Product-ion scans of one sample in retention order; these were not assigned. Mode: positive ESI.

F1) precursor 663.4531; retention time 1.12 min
m/z 288.0845[4],322.1327[5],338.1430[7],353.1168[6],375.8044[5],459.8031[5],466.2239[6],495.2162[21],496.2294[10],549.9283[6],551.2791[100],552.2637[35],553.1783[8],574.4021[4],591.0846[7],598.8030[4],607.2905[95],607.5195[6],608.2175[35],608.4592[16],616.6627[5],618.3232[4],618.9221[4],627.2418[4],639.4545[4],643.4907[5],644.9791[4]

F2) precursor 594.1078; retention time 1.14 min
m/z 314.0521[43],319.0880[20],334.2039[21],335.1035[26],351.1155[28],354.0508[23],458.7404[30],463.2340[22],463.8659[53],464.0900[78],464.2915[94],464.9791[53],465.2368[100],466.1710[24],483.9720[34],499.3036[34],504.0217[46],529.8972[24],530.0872[47],530.8342[23],533.0112[23],548.1772[40],557.1790[19],565.8762[24],569.5410[24],572.1783[21],576.2128[19],586.7094[23]

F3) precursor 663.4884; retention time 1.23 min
m/z 324.0043[5],335.0552[5],387.7097[6],406.0403[7],408.0627[5],468.3210[12],495.2269[21],496.3394[7],514.1176[5],534.1931[7],551.2120[60],551.4424[21],552.3401[22],572.8962[7],576.0538[6],598.8805[7],607.3062[100],607.7473[6],608.2111[37],608.3458[10],609.2120[5],616.7504[9],617.6957[5],617.9318[6],627.1719[5],643.9302[6],646.1815[5],646.3696[6]

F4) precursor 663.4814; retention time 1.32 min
m/z 334.3018[5],335.1827[6],406.0329[7],442.3344[4],451.8789[7],467.8148[5],480.1036[6],493.9906[6],495.2852[14],496.1586[5],502.3975[5],551.2570[55],552.3120[13],557.8286[5],584.1156[5],597.9948[5],600.2658[9],600.7817[8],601.0359[9],607.3116[100],608.3382[39],616.8764[7],617.1486[5],639.0225[5],643.6654[12],644.0834[6],645.0143[5],653.7651[7]

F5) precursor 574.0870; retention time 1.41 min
m/z 198.8966[23],296.9917[30],318.2032[21],334.1125[18],372.8966[18],390.0215[19],407.9593[22],419.1169[47],427.0530[18],444.3248[23],446.8342[23],478.1820[44],480.0172[27],485.0219[21],488.9283[35],500.1803[23],510.1908[26],511.0147[100],511.7121[23],512.1110[21],515.0844[20],526.2388[31],528.3044[31],548.5529[21],550.3671[18],556.1318[53],562.8663[21],564.0530[35]

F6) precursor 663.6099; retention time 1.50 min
m/z 325.1154[6],376.1780[5],382.1155[5],386.9600[6],405.9972[4],466.3674[8],494.0141[6],495.2055[7],496.2327[8],497.2718[4],535.1011[8],551.2254[79],552.2561[29],553.1998[10],583.9280[5],600.9442[8],601.2435[7],607.2784[100],607.4802[13],608.2728[38],609.3057[6],616.2739[7],617.2135[12],623.8061[9],627.0938[7],629.0178[4],643.9741[5],645.9725[7]

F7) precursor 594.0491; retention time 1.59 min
m/z 296.0558[4],310.0931[10],314.0575[18],334.1415[10],336.0459[10],406.2097[4],428.0597[8],455.2078[5],462.2454[9],463.1748[6],464.1991[100],465.2034[18],546.7444[5],557.0474[6],575.0836[8]

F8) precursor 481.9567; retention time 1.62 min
m/z 295.9641[4],312.1069[4],314.0576[100],315.0518[24],321.9464[7],351.1020[5],352.1635[5],353.0036[13],365.0542[6],399.0472[10],432.2438[7],432.9938[7],450.1239[7],451.0659[7],453.0551[5],460.2420[4],464.1338[5]

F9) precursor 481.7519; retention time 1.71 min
m/z 233.1104[6],248.1872[5],296.1111[10],312.0529[11],313.6684[6],314.0662[100],314.9837[7],318.9627[8],320.9971[15],322.0375[5],323.1149[7],343.1468[5],353.0616[10],365.0932[8],367.8654[5],381.0016[6],386.3968[5],387.0856[9],399.0890[25],399.9399[7],445.0710[8],450.0204[9],451.1362[17],458.2899[5],459.0435[12],460.3533[12],463.0785[17],464.1299[6]

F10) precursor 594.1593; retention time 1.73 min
m/z 205.0843[5],300.0435[5],304.8971[5],310.0151[12],312.0564[16],314.0412[22],334.1525[24],335.0563[10],401.9361[5],409.0844[6],426.0599[12],428.0918[9],436.1388[5],463.0676[7],463.3761[5],464.1773[100],465.2177[39],467.1974[5],468.7935[7],491.0176[5],492.1279[7],518.3282[9],549.6835[7],550.4606[5],556.9751[6],563.0457[10],576.3491[8],577.6394[6]

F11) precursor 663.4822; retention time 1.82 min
m/z 332.2095[7],332.9594[7],336.1384[6],382.9284[5],396.9281[6],407.9905[5],452.0343[19],471.9618[6],473.4916[7],481.0650[8],495.1579[11],497.2616[6],532.1104[6],551.2538[48],552.1917[12],552.4607[8],553.4103[11],601.6161[8],607.2698[100],607.5002[27],608.2950[36],609.2401[5],615.6794[9],617.0236[11],617.9261[11],618.2128[6],638.9298[6],642.8348[6]

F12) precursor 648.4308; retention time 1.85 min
m/z 260.9922[25],313.1157[44],320.0208[43],365.0536[24],372.0842[25],390.1490[33],391.6760[22],391.9436[62],405.9282[23],420.4929[38],438.3308[80],465.3152[51],473.5229[24],475.9281[26],481.9920[38],489.7725[50],519.0530[100],529.5889[23],537.9954[34],543.9928[26],578.1729[22],584.1417[24],590.2250[29],601.9127[44],614.0565[29],619.1996[36],629.9742[22],630.7405[31]

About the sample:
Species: Fungi
Mass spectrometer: amaZon X
Preparation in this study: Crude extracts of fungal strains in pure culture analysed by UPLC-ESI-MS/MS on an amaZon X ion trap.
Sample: setting: root endosphere isolate; method: UPLC-ESI-MS/MS, amaZon X; material: crude extract of pure fungal culture
Title: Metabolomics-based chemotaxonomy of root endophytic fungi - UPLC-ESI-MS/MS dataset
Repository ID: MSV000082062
